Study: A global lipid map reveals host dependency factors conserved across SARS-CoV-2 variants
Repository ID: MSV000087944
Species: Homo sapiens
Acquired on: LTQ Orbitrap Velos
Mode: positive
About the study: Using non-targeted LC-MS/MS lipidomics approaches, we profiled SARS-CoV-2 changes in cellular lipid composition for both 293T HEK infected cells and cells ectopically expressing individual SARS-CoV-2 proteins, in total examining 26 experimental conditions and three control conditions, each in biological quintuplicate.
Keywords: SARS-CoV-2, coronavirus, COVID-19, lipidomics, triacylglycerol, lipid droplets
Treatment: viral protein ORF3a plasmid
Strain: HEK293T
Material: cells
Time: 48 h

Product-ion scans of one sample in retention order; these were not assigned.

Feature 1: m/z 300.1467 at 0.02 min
Large, above 20% of base peak: 268.287 269.338 282.327 283.298
Small, below 20%: 141.093 169.184 207.266 226.152 244.175 272.118

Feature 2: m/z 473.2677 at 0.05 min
Large, above 20% of base peak: 123.085 267.111 279.183 333.195 357.176 387.972 390.039 413.723 455.172 456.392

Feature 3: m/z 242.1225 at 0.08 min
Large, above 20% of base peak: 207.165 224.152
Small, below 20%: 106.146 185.187 190.041 206.256 225.109

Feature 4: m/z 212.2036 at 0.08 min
Large, above 20% of base peak: 179.109 194.185 195.161
Small, below 20%: 123.136 124.080 153.194 168.045 169.035

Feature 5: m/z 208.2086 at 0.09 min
Large, above 20% of base peak: 166.093
Small, below 20%: 112.286 167.008 180.345

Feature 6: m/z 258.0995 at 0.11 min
Large, above 20% of base peak: 258.097
Small, below 20%: 94.097 118.031 171.857 202.778 239.809 239.972 253.320

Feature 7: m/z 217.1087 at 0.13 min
Large, above 20% of base peak: 111.068 155.186 173.180 199.133
Small, below 20%: 59.080 129.107 130.094 158.087 200.126

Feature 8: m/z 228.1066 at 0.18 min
Large, above 20% of base peak: 228.107
Small, below 20%: 98.000

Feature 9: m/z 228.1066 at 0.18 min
Large, above 20% of base peak: 142.173 182.136 193.216 210.176 211.228
Small, below 20%: 97.090

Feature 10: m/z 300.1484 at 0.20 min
Large, above 20% of base peak: 225.081 268.331 283.307
Small, below 20%: 90.005 99.131 229.059 240.244 242.051 264.322

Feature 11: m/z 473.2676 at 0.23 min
Large, above 20% of base peak: 150.128 228.280 335.321 371.422 382.442 387.877 409.347 415.058 455.202 456.132

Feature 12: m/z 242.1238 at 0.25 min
Large, above 20% of base peak: 157.077 214.196 224.220 225.195
Small, below 20%: 85.975 87.984 124.134 182.223 185.217 210.157

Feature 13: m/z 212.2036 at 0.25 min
Large, above 20% of base peak: 72.014 123.151 136.149 152.197 154.041 194.228
Small, below 20%: 124.013

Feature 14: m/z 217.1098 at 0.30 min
Large, above 20% of base peak: 129.089 155.130 173.114 199.118
Small, below 20%: 59.020

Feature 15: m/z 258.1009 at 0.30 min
Large, above 20% of base peak: 258.098
Small, below 20%: 95.973 95.997 105.919 121.029 149.179 171.170 193.895 204.100

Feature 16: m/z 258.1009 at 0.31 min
Large, above 20% of base peak: 158.088 199.155 202.170 230.172 231.001
Small, below 20%: 166.187

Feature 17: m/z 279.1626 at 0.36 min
Large, above 20% of base peak: 103.111 108.849 118.011 180.154 195.195 196.928 220.973 258.145

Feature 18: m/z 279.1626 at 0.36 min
Large, above 20% of base peak: 205.076 261.208
Small, below 20%: 80.986 219.280 223.222 237.105 238.291 251.266

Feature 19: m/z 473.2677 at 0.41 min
Large, above 20% of base peak: 271.245 303.232 333.131 339.670 357.275 391.097 401.248 413.213 415.198 456.264

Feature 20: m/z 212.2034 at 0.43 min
Large, above 20% of base peak: 136.078 156.137 179.152 184.218 194.232 195.241
Small, below 20%: 126.069 148.161 166.213

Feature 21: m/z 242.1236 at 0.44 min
Large, above 20% of base peak: 225.285
Small, below 20%: 174.105 179.148 210.137

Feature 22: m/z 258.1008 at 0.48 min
Large, above 20% of base peak: 258.097
Small, below 20%: 114.992 146.176 155.066 164.915 180.853 242.128

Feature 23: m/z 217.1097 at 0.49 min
Large, above 20% of base peak: 155.016 173.075 199.180
Small, below 20%: 111.136 149.187 158.041

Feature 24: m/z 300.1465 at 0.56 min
Large, above 20% of base peak: 242.169 256.282 263.951 268.286 281.319 282.164 283.218
Small, below 20%: 135.114 156.914 243.134

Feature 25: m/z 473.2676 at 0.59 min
Large, above 20% of base peak: 138.865 343.397 389.128 391.014 408.804 414.929 455.334
Small, below 20%: 300.137 405.053 410.259

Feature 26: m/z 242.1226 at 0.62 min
Large, above 20% of base peak: 242.122
Small, below 20%: 103.912 117.887 141.136 192.957 207.139

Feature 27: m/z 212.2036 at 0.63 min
Large, above 20% of base peak: 109.965 136.126 140.096 150.179 152.031 195.206
Small, below 20%: 81.113 142.090 166.187

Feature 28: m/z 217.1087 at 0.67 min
Large, above 20% of base peak: 155.103 173.106 199.190
Small, below 20%: 59.085 129.146 157.199 158.108 175.182

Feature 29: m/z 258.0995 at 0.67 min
Large, above 20% of base peak: 258.098
Small, below 20%: 144.944 202.026

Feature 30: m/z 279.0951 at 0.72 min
Large, above 20% of base peak: 279.095
Small, below 20%: 122.116 164.120 166.186 200.236 220.973 236.900

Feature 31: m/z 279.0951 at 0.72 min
Large, above 20% of base peak: 149.120 205.148
Small, below 20%: 81.021 169.218 204.120 207.105 219.013 221.203 243.263 251.246

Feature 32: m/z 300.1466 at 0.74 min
Large, above 20% of base peak: 282.233
Small, below 20%: 99.026 185.049 222.260 228.155 243.281 265.229 269.098

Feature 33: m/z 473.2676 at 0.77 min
Large, above 20% of base peak: 243.205 298.855 341.384 385.040 391.044 400.739 415.401 431.163 455.266 456.199

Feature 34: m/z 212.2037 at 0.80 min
Large, above 20% of base peak: 72.071 86.098 152.198 155.111 156.157 195.180
Small, below 20%: 59.081 137.073 166.122 170.111

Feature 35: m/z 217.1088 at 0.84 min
Large, above 20% of base peak: 155.106 173.072 189.137 199.189
Small, below 20%: 129.042 134.982 158.084

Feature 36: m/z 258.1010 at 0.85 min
Large, above 20% of base peak: 258.097
Small, below 20%: 110.042 174.027 197.841 234.802 236.002

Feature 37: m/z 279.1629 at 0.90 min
Large, above 20% of base peak: 167.085 205.127 261.105
Small, below 20%: 137.161 151.191 193.024 204.125 209.173 218.912 243.107

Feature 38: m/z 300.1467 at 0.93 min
Large, above 20% of base peak: 240.083 282.328 283.212
Small, below 20%: 95.085 136.007 207.156 226.123 237.250 241.270 269.751

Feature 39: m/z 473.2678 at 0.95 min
Large, above 20% of base peak: 317.125 359.412 388.135 390.998 415.187 428.940 431.271 455.284 456.386
Small, below 20%: 325.238

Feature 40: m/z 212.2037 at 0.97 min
Large, above 20% of base peak: 84.014 140.084 141.131 178.080 179.164 194.169

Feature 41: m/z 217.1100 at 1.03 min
Large, above 20% of base peak: 154.989 173.085 199.103
Small, below 20%: 130.064 158.066 175.150

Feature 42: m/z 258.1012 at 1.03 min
Large, above 20% of base peak: 258.098
Small, below 20%: 227.175

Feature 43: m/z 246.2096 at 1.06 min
Large, above 20% of base peak: 138.113 146.013 173.089 188.170 228.237 228.993
Small, below 20%: 124.942 186.055

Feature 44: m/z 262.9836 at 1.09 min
Large, above 20% of base peak: 105.044 113.095 125.161 128.990 181.036
Small, below 20%: 203.110 205.160 207.252 235.166 245.958

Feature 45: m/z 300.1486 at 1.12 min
Large, above 20% of base peak: 268.202 269.250 283.247
Small, below 20%: 169.143 203.183 240.181 240.849 244.147 258.973 264.250

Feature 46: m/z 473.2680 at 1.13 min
Large, above 20% of base peak: 147.073 193.162 226.952 301.290 341.241 354.940 389.931 391.055 415.308 456.411

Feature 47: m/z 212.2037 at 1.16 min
Large, above 20% of base peak: 72.059 136.052
Small, below 20%: 150.118 152.192 155.194 180.199 195.151

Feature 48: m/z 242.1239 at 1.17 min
Large, above 20% of base peak: 142.140 224.112 225.201
Small, below 20%: 80.975 95.987 146.097 149.104 207.201

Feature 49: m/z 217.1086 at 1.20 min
Large, above 20% of base peak: 155.110 173.088 199.131
Small, below 20%: 111.058 129.110 130.161 200.188

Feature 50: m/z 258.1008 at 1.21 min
Large, above 20% of base peak: 258.098
Small, below 20%: 99.131

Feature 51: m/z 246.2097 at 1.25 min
Large, above 20% of base peak: 186.187 228.343 229.184
Small, below 20%: 88.402

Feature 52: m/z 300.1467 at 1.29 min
Large, above 20% of base peak: 268.300 282.282 283.295
Small, below 20%: 165.213 179.160 229.186 237.297 240.155 240.944 254.208

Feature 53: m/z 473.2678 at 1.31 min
Large, above 20% of base peak: 255.153 339.223 357.114 390.920 399.235 408.834 413.066 415.169 446.193 456.254

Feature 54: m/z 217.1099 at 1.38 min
Large, above 20% of base peak: 155.172 173.198 199.197
Small, below 20%: 111.014 158.048

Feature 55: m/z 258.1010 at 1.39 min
Large, above 20% of base peak: 258.097
Small, below 20%: 117.871 179.936 194.895 252.817

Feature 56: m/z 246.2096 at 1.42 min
Large, above 20% of base peak: 138.082 228.082
Small, below 20%: 175.177 229.138

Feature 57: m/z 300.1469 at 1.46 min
Large, above 20% of base peak: 80.937 282.267 283.259
Small, below 20%: 75.052 125.123 145.050 214.086 227.256 257.254 273.253

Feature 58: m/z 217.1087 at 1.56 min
Large, above 20% of base peak: 111.008 154.980 158.170 173.112 199.073
Small, below 20%: 157.048 176.020

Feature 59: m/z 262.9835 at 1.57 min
Large, above 20% of base peak: 105.049 119.099 178.055 204.191 245.228
Small, below 20%: 67.097 71.091

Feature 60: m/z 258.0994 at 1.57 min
Large, above 20% of base peak: 258.098
Small, below 20%: 93.089 97.030 129.847
